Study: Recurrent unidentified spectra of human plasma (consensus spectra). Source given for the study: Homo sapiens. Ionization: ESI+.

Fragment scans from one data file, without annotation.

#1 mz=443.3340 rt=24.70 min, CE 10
315.180 0.009
316.183 0.019
317.186 0.006
427.305 0.008
443.334 1.000

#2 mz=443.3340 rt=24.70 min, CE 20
89.059 0.012
133.085 0.011
165.090 0.007
271.154 0.009
315.180 0.011
316.183 0.008
443.334 1.000

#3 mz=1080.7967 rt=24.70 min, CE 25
57.029 0.113
59.045 1.000
81.065 0.020
87.040 0.066
97.060 0.025
99.076 0.107
101.092 0.056
115.071 0.177
117.087 0.570
157.118 0.061
159.134 0.022
175.129 0.162
184.069 0.018
233.171 0.043

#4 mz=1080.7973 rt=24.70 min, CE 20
57.029 0.100
59.044 0.911
81.065 0.014
87.039 0.043
97.060 0.018
99.076 0.107
101.092 0.085
115.071 0.250
117.087 1.000
118.090 0.020
133.081 0.012
157.118 0.094
158.113 0.011
159.134 0.054
173.113 0.018
175.129 0.517
176.132 0.016
184.069 0.012
215.160 0.023
231.155 0.010
233.171 0.199
251.181 0.011
291.213 0.053
349.255 0.020

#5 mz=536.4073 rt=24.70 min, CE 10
104.107 0.058
536.407 1.000

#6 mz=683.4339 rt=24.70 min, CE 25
683.472 1.000
683.525 0.071

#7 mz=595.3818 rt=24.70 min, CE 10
184.073 0.034
595.381 1.000

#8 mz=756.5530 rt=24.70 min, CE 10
178.230 0.020
184.073 1.000
756.551 0.844

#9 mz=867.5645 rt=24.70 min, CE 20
86.096 0.014
87.044 0.041
89.060 0.028
104.107 0.014
133.086 0.028
177.112 0.012
184.073 1.000
185.077 0.043
227.201 0.898
255.232 0.888
271.227 0.020
299.258 0.022
305.247 0.011
359.279 0.016
867.565 0.644

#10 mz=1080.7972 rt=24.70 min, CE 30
57.029 0.118
59.044 1.000
60.048 0.011
69.065 0.011
81.065 0.024
87.039 0.072
97.060 0.029
99.076 0.084
101.091 0.030
115.071 0.117
117.086 0.286
157.118 0.028
175.129 0.049
184.069 0.024
233.171 0.011

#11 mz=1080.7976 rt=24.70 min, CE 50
55.049 0.013
57.029 0.102
59.044 1.000
60.048 0.022
69.065 0.017
75.039 0.017
79.049 0.017
81.065 0.036
86.092 0.038
87.039 0.071
97.060 0.025
99.076 0.026
104.102 0.011
115.071 0.021
117.086 0.012
124.995 0.017
184.069 0.024

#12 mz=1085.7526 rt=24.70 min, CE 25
59.049 0.033
60.053 0.007
71.086 0.007
72.081 0.007
73.028 0.009
85.101 0.006
86.097 0.033
87.044 0.038
89.060 0.020
104.107 0.069
115.076 0.006
117.091 0.013
118.094 0.006
131.070 0.009
133.086 0.009
146.982 0.025
177.113 0.007
178.227 0.011
184.073 0.067
224.184 0.006
236.005 0.006
261.222 0.006
343.073 0.007
461.323 0.010
585.316 0.020
623.500 0.007
644.390 0.010
645.398 0.007
658.442 0.007
669.309 0.006
679.082 0.006
785.228 0.006
836.118 0.006
965.290 0.006
1078.774 0.006
1085.753 1.000

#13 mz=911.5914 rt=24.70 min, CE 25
71.085 0.018
85.101 0.019
86.096 0.075
87.044 0.163
89.060 0.065
104.107 0.045
131.070 0.026
133.086 0.055
175.096 0.013
184.073 1.000
185.076 0.058
255.232 0.021
256.235 0.018
261.221 0.023
283.019 0.211
283.997 0.028
284.022 0.039
305.247 0.031
528.344 0.020
911.591 0.416

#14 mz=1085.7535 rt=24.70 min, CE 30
57.069 0.013
59.049 0.061
69.069 0.011
71.085 0.021
81.069 0.017
83.085 0.016
85.101 0.013
86.096 0.083
87.044 0.064
89.059 0.051
104.106 0.071
117.090 0.016
133.085 0.028
146.981 0.056
184.073 0.146
283.263 1.000
284.266 0.163
1085.755 0.266

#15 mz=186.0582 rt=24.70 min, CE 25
84.960 0.033
93.058 0.020
98.962 0.012
99.969 0.020
100.957 0.010
100.967 0.015
101.965 0.021
102.970 0.006
106.065 0.127
107.069 0.006
116.972 0.023
117.980 0.064
118.967 0.023
119.975 0.070
120.965 0.009
126.055 0.006
139.988 0.006
141.984 0.006
142.991 0.005
145.917 0.009
168.048 0.039
186.058 1.000

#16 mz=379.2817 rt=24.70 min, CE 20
379.282 1.000

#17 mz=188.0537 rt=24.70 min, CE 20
88.021 0.008
93.057 0.018
101.964 0.008
106.065 0.007
106.905 0.420
118.967 0.031
119.975 0.155
120.975 0.014
121.973 0.035
122.965 0.018
123.964 0.013
131.086 0.006
141.983 0.014
142.991 0.025
144.989 0.006
145.101 0.009
145.980 0.010
147.931 0.264
163.965 0.014
165.000 0.007
165.942 0.093
188.054 1.000

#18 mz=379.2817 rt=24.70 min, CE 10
379.282 1.000

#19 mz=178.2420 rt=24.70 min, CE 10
81.070 0.043
95.085 0.066
96.961 0.018
109.101 0.036
113.964 0.124
114.971 0.042
121.101 0.061
123.117 0.013
127.980 0.028
133.101 0.014
135.117 0.014
136.075 0.012
136.087 0.026
137.082 1.000
137.964 0.494
137.988 0.193
138.055 0.013
138.066 0.033
150.091 0.019
155.975 0.577
161.082 0.016
161.132 0.132

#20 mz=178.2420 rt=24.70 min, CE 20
81.070 0.031
95.060 0.125
95.086 0.041
109.969 0.047
110.071 0.054
114.971 0.085
119.086 0.040
127.980 0.092
136.087 0.101
137.082 1.000
137.964 0.066
137.988 0.041
155.975 0.098
161.082 0.046

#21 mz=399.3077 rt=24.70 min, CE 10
184.073 0.009
271.154 0.014
272.157 0.021
273.159 0.007
383.279 0.006
399.307 1.000

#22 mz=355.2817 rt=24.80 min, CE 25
73.047 0.007
91.057 0.021
285.010 0.016
308.900 0.018
355.282 1.000

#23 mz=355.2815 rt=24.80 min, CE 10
331.916 0.031
332.917 0.007
355.282 1.000

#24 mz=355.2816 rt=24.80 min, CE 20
73.046 0.006
89.059 0.008
91.057 0.017
133.085 0.006
285.009 0.015
308.900 0.021
331.916 0.009
355.282 1.000

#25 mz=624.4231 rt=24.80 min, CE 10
184.073 0.091
624.423 1.000

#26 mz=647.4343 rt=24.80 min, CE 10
647.435 1.000

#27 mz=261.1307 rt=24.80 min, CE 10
260.093 0.005
261.131 1.000
261.221 0.098
261.257 0.007

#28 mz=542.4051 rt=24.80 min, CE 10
95.085 0.017
113.096 0.022
139.111 0.017
155.107 0.012
157.122 0.017
197.153 0.027
213.148 1.000
214.152 0.062
223.169 0.028
225.148 0.030
243.159 0.026
251.164 0.039
259.205 0.019
277.216 0.071
295.227 0.093
335.258 0.291
336.261 0.028
353.268 0.261
354.272 0.028
397.258 0.038
489.358 0.017
507.368 0.048
525.379 0.037
542.405 0.973

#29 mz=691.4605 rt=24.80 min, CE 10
184.073 0.085
549.489 0.009
550.494 0.007
691.460 1.000

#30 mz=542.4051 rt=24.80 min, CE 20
67.054 0.012
81.070 0.012
85.101 0.019
95.085 0.044
104.107 0.013
109.101 0.034
113.096 0.037
121.101 0.024
139.111 0.018
155.106 0.051
157.122 0.011
161.132 0.013
165.127 0.027
173.117 0.029
183.138 0.014
184.073 0.017
197.153 0.032
213.148 1.000
214.152 0.067
223.169 0.045
225.148 0.031
241.195 0.015
243.159 0.044
251.164 0.050
259.206 0.032
277.216 0.125
278.220 0.012
295.227 0.112
296.230 0.013
317.247 0.014
335.258 0.202
336.262 0.025
353.268 0.170
354.272 0.021
397.258 0.029
542.404 0.016

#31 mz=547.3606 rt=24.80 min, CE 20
89.060 0.023
104.107 0.018
133.086 0.029
165.091 0.009
177.112 0.011
184.073 0.024
209.117 0.006
213.148 0.012
247.205 0.005
262.253 0.019
264.268 0.012
291.232 0.018
335.219 0.053
375.250 0.031
403.233 0.021
404.236 0.007
529.374 0.010
530.379 0.006
547.360 1.000

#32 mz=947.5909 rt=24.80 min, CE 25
57.033 0.020
59.049 0.057
86.096 0.057
87.043 0.035
89.059 0.076
104.106 0.038
117.090 0.027
133.085 0.037
178.229 0.029
184.073 0.107
280.004 0.058
281.011 0.292
297.006 0.091
311.293 0.026
315.017 0.119
325.001 1.000
326.003 0.066
339.326 0.040
550.330 0.025
947.591 0.631

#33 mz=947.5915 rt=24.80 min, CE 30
57.033 0.025
59.049 0.093
71.085 0.041
85.101 0.034
86.096 0.135
87.044 0.045
89.059 0.225
101.059 0.035
104.106 0.071
133.085 0.084
146.981 0.052
184.073 0.151
253.016 0.054
280.003 0.274
281.011 0.535
297.006 0.306
307.027 0.009
311.294 0.035
315.017 0.418
322.037 0.038
324.979 0.010
325.001 0.821
326.002 0.051
339.325 0.343
340.329 0.090
478.328 0.035
550.331 0.030
947.591 1.000

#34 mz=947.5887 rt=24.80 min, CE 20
59.049 0.045
86.096 0.013
87.044 0.017
89.059 0.050
101.059 0.020
117.090 0.028
133.085 0.046
177.112 0.015
184.072 0.046
281.011 0.079
297.006 0.016
315.017 0.022
325.001 1.000
326.001 0.073
339.325 0.066
340.329 0.010
550.329 0.017
947.591 0.436

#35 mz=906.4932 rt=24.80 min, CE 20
57.033 0.054
59.049 0.410
69.044 0.049
71.085 0.047
73.028 0.312
85.101 0.039
86.096 0.268
87.044 0.172
89.059 0.383
104.107 0.097
115.075 0.076
117.091 0.406
131.070 0.049
133.085 0.492
161.080 0.036
175.096 0.042
175.133 0.184
177.112 0.220
184.073 0.374
205.107 0.094
221.138 0.040
233.174 0.049
249.132 0.033
283.998 1.000
302.008 0.124
325.024 0.065
478.329 0.826
479.333 0.065
550.255 0.044
550.329 0.975
551.333 0.080
578.254 0.053
623.503 0.052
650.255 0.148
860.490 0.137
906.492 0.120

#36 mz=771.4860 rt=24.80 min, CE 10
184.073 0.242
646.487 0.035
771.486 1.000

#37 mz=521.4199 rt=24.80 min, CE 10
104.107 0.026
184.073 0.068
207.174 0.025
279.232 0.006
347.294 0.108
503.410 0.016
521.420 1.000

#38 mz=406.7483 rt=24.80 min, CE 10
167.034 0.013
184.073 0.034
311.167 0.034
329.177 0.095
333.172 0.038
334.171 0.073
335.167 1.000
336.170 0.181
337.168 0.027
347.187 0.021
376.194 0.042
389.305 0.026
406.748 0.255

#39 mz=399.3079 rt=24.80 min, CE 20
71.085 0.006
89.059 0.009
133.085 0.006
165.090 0.005
184.073 0.022
264.268 0.007
271.154 0.009
272.157 0.007
399.308 1.000

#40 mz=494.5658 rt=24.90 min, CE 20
184.073 0.012
383.141 0.006
439.203 0.024
494.566 1.000
